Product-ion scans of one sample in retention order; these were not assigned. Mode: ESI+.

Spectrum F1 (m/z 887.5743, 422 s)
194.9842 [2]
229.1420 [1]
523.4601 [1]
717.4761 [1]
884.6026 [1]
885.5872 [2]
887.5737 [100]

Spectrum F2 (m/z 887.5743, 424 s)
370.2598 [1]
885.5587 [1]
887.5746 [100]

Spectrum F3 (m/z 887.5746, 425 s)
645.3423 [1]
887.5743 [100]

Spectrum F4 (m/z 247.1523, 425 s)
107.0328 [6]
124.0613 [100]
125.0653 [4]
148.0641 [28]
149.0631 [3]
165.0920 [10]

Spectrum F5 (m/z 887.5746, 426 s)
887.5746 [100]

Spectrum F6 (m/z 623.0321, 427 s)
289.9315 [6]
290.9180 [4]
331.9440 [10]
351.9512 [8]
353.9475 [5]
373.9584 [4]
393.9644 [20]
395.9601 [4]
413.9711 [14]
415.9659 [13]
455.9824 [18]
457.9793 [7]
475.9913 [19]
477.9868 [38]
478.9865 [4]
540.0043 [96]
541.0066 [10]
558.0156 [35]
623.0319 [100]

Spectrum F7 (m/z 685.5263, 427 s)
81.0026 [8]
81.0382 [8]
83.0544 [7]
95.0564 [15]
97.0725 [5]
99.0166 [6]
109.0007 [23]
109.0742 [11]
111.0908 [11]
123.0914 [14]
125.1064 [5]
127.0134 [14]
137.1092 [10]
151.1261 [7]
183.0444 [10]
207.1937 [12]
225.2063 [11]
243.2167 [7]
297.2313 [6]
299.2466 [100]
300.2504 [20]
327.2439 [17]
369.2558 [100]
370.2580 [30]
395.1576 [10]
500.1964 [14]
510.4532 [5]
685.5236 [8]

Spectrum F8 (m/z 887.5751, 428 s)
645.3428 [1]
887.5746 [100]

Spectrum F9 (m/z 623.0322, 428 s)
269.9247 [4]
289.9318 [7]
331.9446 [12]
351.9522 [7]
393.9646 [20]
395.9607 [4]
413.9710 [14]
415.9650 [14]
455.9829 [18]
457.9785 [7]
475.9902 [23]
477.9854 [39]
540.0040 [100]
541.0065 [11]
558.0153 [34]
623.0310 [100]

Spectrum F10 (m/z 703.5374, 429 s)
81.0395 [7]
83.0549 [6]
84.9981 [15]
85.0708 [5]
95.0562 [16]
96.9998 [8]
97.0727 [11]
99.0161 [5]
109.0014 [16]
109.0735 [14]
111.0895 [16]
123.0915 [12]
125.1081 [8]
127.0140 [25]
137.1091 [16]
145.0266 [49]
146.0296 [6]
151.1262 [11]
194.9840 [25]
207.1931 [18]
225.2051 [23]
243.2177 [9]
299.2473 [24]
369.2561 [100]
370.2585 [25]
387.2677 [32]
388.2696 [7]
509.4510 [7]

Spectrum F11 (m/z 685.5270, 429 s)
81.0019 [10]
81.0389 [6]
95.0572 [10]
97.0721 [7]
109.0010 [26]
109.0733 [14]
111.0899 [9]
123.0910 [14]
127.0143 [11]
137.1087 [12]
151.1253 [13]
183.0457 [7]
201.0568 [7]
207.1952 [9]
225.2062 [10]
243.2184 [7]
299.2460 [91]
300.2488 [20]
311.2852 [14]
313.2263 [6]
327.2425 [15]
328.2459 [6]
369.2552 [100]
370.2614 [24]
395.1567 [8]
500.1953 [10]
501.2000 [6]
510.4563 [11]

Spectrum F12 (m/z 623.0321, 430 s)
125.9662 [4]
269.9230 [4]
274.9201 [4]
287.9360 [5]
289.9315 [7]
290.9170 [4]
291.9278 [5]
311.9374 [4]
329.9492 [5]
331.9451 [11]
333.9412 [4]
351.9508 [10]
353.9492 [4]
373.9579 [4]
393.9644 [23]
395.9593 [4]
413.9714 [15]
415.9673 [13]
455.9826 [20]
457.9792 [7]
475.9899 [24]
477.9859 [39]
478.9844 [5]
540.0040 [100]
541.0054 [9]
558.0148 [31]
623.0320 [92]

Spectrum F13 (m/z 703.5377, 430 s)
81.0389 [6]
83.0544 [6]
84.9981 [13]
95.0564 [15]
96.9993 [6]
97.0725 [9]
109.0015 [18]
109.0739 [11]
111.0898 [15]
123.0917 [14]
125.1067 [13]
127.0138 [26]
137.1089 [19]
145.0267 [48]
146.0301 [5]
151.1255 [12]
194.9846 [18]
207.1934 [18]
225.2056 [24]
243.2188 [10]
261.2299 [4]
299.2470 [22]
369.2560 [100]
370.2588 [31]
371.2615 [4]
387.2669 [28]
388.2687 [10]
523.4680 [5]

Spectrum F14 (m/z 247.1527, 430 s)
107.0333 [7]
120.0563 [5]
124.0616 [100]
125.0648 [5]
148.0650 [24]
149.0668 [3]
154.0508 [4]
165.0923 [12]

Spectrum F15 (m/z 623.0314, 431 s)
269.9240 [4]
287.9367 [4]
289.9315 [6]
331.9459 [11]
351.9521 [8]
353.9457 [6]
373.9583 [4]
393.9642 [21]
395.9611 [5]
413.9713 [13]
415.9665 [15]
455.9835 [21]
457.9783 [6]
475.9901 [23]
477.9855 [37]
478.9854 [4]
540.0040 [100]
541.0068 [12]
558.0153 [33]
623.0311 [98]

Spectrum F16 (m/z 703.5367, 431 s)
81.0387 [8]
83.0552 [5]
84.9980 [10]
95.0567 [18]
96.9991 [11]
97.0720 [13]
99.0168 [6]
109.0010 [19]
109.0740 [20]
111.0902 [14]
123.0910 [13]
125.1063 [13]
127.0141 [26]
137.1081 [19]
145.0265 [47]
151.1255 [11]
194.9850 [28]
207.1929 [19]
225.2056 [27]
226.2062 [5]
243.2176 [8]
299.2468 [21]
300.2504 [8]
369.2564 [100]
370.2591 [30]
387.2661 [30]
388.2730 [8]
523.4683 [5]

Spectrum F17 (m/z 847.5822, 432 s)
95.0550 [5]
103.0105 [7]
109.0014 [8]
109.0748 [7]
111.0888 [9]
127.0136 [18]
137.1084 [8]
145.0268 [5]
159.0441 [6]
171.0459 [6]
183.0448 [7]
201.0587 [10]
207.1948 [5]
225.2058 [7]
297.2318 [11]
299.2469 [100]
300.2514 [26]
327.2427 [9]
369.2559 [79]
370.2591 [15]
371.2619 [6]
387.2725 [6]
407.2675 [6]
425.2878 [6]
523.4756 [8]
844.5816 [13]
845.0895 [9]
845.5958 [19]

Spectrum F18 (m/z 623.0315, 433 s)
125.9661 [4]
269.9251 [4]
287.9359 [4]
289.9318 [6]
329.9488 [4]
331.9446 [12]
333.9417 [4]
351.9518 [8]
353.9478 [5]
373.9583 [5]
391.9706 [4]
393.9639 [21]
395.9597 [4]
413.9710 [14]
415.9674 [12]
455.9838 [21]
457.9804 [5]
475.9899 [21]
477.9854 [33]
478.9827 [4]
540.0043 [100]
541.0077 [9]
558.0157 [34]
623.0318 [86]

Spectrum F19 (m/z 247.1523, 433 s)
83.0283 [4]
107.0334 [7]
120.0538 [3]
124.0620 [100]
125.0648 [6]
148.0647 [25]
154.0520 [4]
165.0926 [11]

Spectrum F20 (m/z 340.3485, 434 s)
83.0538 [4]
95.0555 [6]
102.0627 [8]
111.0915 [4]
121.0741 [6]
135.0909 [5]
209.0639 [4]
256.2505 [14]
338.3311 [4]
340.3477 [100]

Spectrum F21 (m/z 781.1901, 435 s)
73.0156 [1]
149.0219 [1]
167.0348 [4]
223.0488 [6]
224.0476 [3]
225.0293 [2]
281.0402 [2]
282.0410 [1]
284.9982 [4]
286.9969 [3]
299.0507 [9]
300.0508 [6]
301.0493 [5]
355.0608 [15]
356.0626 [7]
357.0597 [12]
358.0583 [3]
359.0203 [7]
360.0187 [5]
361.0191 [5]
371.0947 [3]
372.0933 [2]
373.0890 [3]
374.0875 [2]
429.0816 [3]
430.0872 [2]
431.0823 [4]
781.1892 [100]

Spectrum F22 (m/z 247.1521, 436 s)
83.0301 [4]
107.0327 [12]
120.0548 [5]
124.0618 [100]
125.0647 [8]
148.0643 [25]
149.0677 [4]
165.0923 [9]
189.0966 [3]

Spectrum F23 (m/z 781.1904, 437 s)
149.0237 [2]
167.0382 [2]
223.0474 [5]
224.0496 [3]
225.0290 [3]
284.9994 [3]
285.9981 [2]
298.0728 [2]
299.0511 [8]
300.0527 [3]
301.0487 [5]
342.0084 [2]
343.0067 [2]
355.0618 [15]
356.0639 [10]
357.0601 [12]
358.0598 [3]
359.0191 [3]
360.0232 [5]
361.0203 [4]
371.0900 [4]
372.0957 [3]
373.0903 [4]
374.0921 [2]
429.0801 [3]
430.0862 [3]
431.0803 [5]
781.1891 [100]

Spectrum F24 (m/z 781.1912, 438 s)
91.0292 [3]
105.0417 [4]
122.0719 [3]
124.0602 [3]
167.0337 [5]
223.0477 [6]
224.0488 [4]
284.9962 [4]
286.9986 [5]
299.0513 [10]
300.0504 [7]
301.0504 [6]
341.0114 [3]
343.0092 [2]
355.0612 [16]
356.0607 [13]
357.0592 [12]
358.0580 [3]
359.0186 [7]
360.0179 [4]
361.0190 [5]
371.0927 [3]
372.0922 [3]
373.0873 [2]
429.0852 [2]
430.0815 [3]
431.0825 [6]
781.1893 [100]

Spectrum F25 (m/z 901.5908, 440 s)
571.3096 [1]
645.3497 [1]
685.4343 [1]
731.4852 [1]
901.5895 [100]

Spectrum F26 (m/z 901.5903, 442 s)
194.9828 [1]
239.0848 [1]
631.3316 [1]
645.3434 [1]
739.4358 [1]
901.5902 [100]

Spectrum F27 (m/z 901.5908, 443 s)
645.3504 [2]
659.3547 [1]
725.5284 [1]
731.4767 [1]
739.4848 [1]
899.5434 [1]
901.5889 [100]

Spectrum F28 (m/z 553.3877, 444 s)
70.0324 [8]
95.0557 [6]
125.1112 [6]
171.0448 [6]
179.0491 [5]
183.1329 [6]
211.1228 [5]
229.1409 [27]
237.0943 [6]
263.1128 [5]
263.1876 [5]
283.2543 [11]
296.3172 [6]
298.3318 [6]
299.0486 [5]
299.2472 [11]
313.1701 [100]
313.2615 [10]
314.1722 [34]
315.1744 [6]
360.1817 [7]
550.4133 [9]
550.6273 [89]
551.2850 [5]
551.3629 [8]
551.5055 [5]
551.6298 [41]
553.3888 [34]

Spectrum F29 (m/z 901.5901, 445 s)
194.9866 [4]
565.4407 [1]
645.3435 [2]
646.3444 [1]
739.4955 [3]
762.4788 [1]
817.4908 [1]
901.5906 [100]

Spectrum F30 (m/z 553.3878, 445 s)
183.1278 [21]
200.1212 [5]
211.1275 [6]
229.1376 [37]
230.1376 [7]
263.1311 [9]
263.1857 [5]
283.2573 [11]
296.3171 [8]
298.2632 [5]
299.2464 [7]
313.1684 [100]
314.1767 [26]
326.1980 [9]
327.1994 [6]
550.4141 [6]
550.6268 [63]
551.3201 [7]
551.3610 [12]
551.6297 [47]
553.3879 [45]

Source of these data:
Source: Micrococcus sp.
Acquired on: impact HD
Study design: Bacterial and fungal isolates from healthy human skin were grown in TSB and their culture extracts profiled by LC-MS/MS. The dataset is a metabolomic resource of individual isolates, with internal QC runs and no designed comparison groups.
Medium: TSB
Extract: SPE HLB, 100% MeOH elution
Material: culture extract of skin isolate
Setting: human skin isolate
Data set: Human Skin Microbiome Isolates
Keywords: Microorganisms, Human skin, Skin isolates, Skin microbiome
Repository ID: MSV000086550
